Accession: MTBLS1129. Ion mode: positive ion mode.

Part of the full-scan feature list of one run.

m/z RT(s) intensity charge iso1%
652.397 240 3.5e5 2 82
532.548 240 3.0e5 - -
661.673 240 3.0e5 - -
534.326 240 2.7e5 - -
648.395 240 2.6e5 - -
875.539 240 2.4e5 3 80
662.906 240 2.3e5 - -
656.659 240 2.3e5 - -
532.340 240 2.2e5 - -
529.923 240 2.0e5 - -
529.134 240 2.0e5 - -
658.150 240 1.9e5 - -
532.746 240 1.9e5 - -
657.899 240 1.7e5 2 93
648.648 240 1.6e5 - -
672.179 240 8.7e5 - -
673.412 240 7.4e5 1 40
671.925 240 5.5e5 2 109
542.338 240 5.2e5 - -
542.138 240 4.5e5 - -
663.655 240 4.1e5 - -
656.912 240 3.9e5 - -
541.347 240 3.2e5 - -
663.400 240 3.2e5 - -
541.147 240 2.6e5 - -
533.731 240 2.5e5 - -
541.549 240 2.3e5 - -
538.726 240 2.2e5 - -
659.402 240 1.9e5 - -
673.912 240 1.9e5 - -
535.309 240 1.7e5 - -
889.886 240 1.6e5 3 137
531.123 240 1.6e5 - -
669.145 240 1.6e5 - -
673.166 241 5.7e5 2 94
667.919 241 3.5e5 - -
672.678 241 3.2e5 - -
543.127 241 3.1e5 - -
542.538 241 3.1e5 - -
538.932 241 3.0e5 - -
551.343 241 2.9e5 - -
674.910 241 2.5e5 - -
537.943 241 2.1e5 - -
667.667 241 2.0e5 2 100
668.894 241 1.9e5 - -
539.931 241 1.8e5 - -
683.184 241 7.6e5 - -
684.419 241 6.2e5 1 51
682.928 241 5.2e5 2 103
684.169 241 4.8e5 2 100
551.142 241 4.4e5 - -
550.940 241 3.8e5 - -
678.923 241 3.5e5 2 53
550.152 241 3.3e5 - -
685.919 241 2.6e5 - -
683.686 241 2.6e5 - -
670.407 241 2.4e5 - -
547.535 241 2.3e5 - -
549.951 241 2.2e5 - -
678.676 241 2.2e5 2 98
546.745 241 1.9e5 - -
550.354 241 1.9e5 - -
684.922 241 1.9e5 - -
547.937 241 1.6e5 - -
694.188 242 7.8e5 - -
695.427 242 6.6e5 - -
559.948 242 5.4e5 - -
695.174 242 4.9e5 2 94
693.936 242 4.6e5 2 132
559.746 242 4.4e5 - -
560.946 242 3.9e5 - -
558.957 242 3.6e5 - -
560.147 242 3.5e5 - -
689.929 242 3.3e5 - -
556.540 242 3.2e5 - -
560.746 242 3.2e5 - -
555.551 242 2.8e5 - -
694.688 242 2.8e5 - -
561.148 242 2.7e5 - -
559.159 242 2.6e5 - -
558.757 242 2.3e5 - -
567.963 242 2.3e5 - -
689.681 242 2.2e5 2 101
561.930 242 2.1e5 - -
556.744 242 1.9e5 - -
695.928 242 1.8e5 - -
552.922 242 1.8e5 - -
557.322 242 1.6e5 1 46
555.352 242 1.6e5 - -
919.235 242 1.5e5 3 150
705.196 242 7.2e5 - -
706.431 242 6.4e5 1 43
568.751 242 5.8e5 - -
706.181 242 4.5e5 2 98
704.944 242 4.1e5 2 132
567.766 242 4.0e5 - -
696.674 242 3.7e5 - -
568.954 242 3.7e5 - -
565.146 242 3.3e5 - -
567.561 242 2.8e5 - -
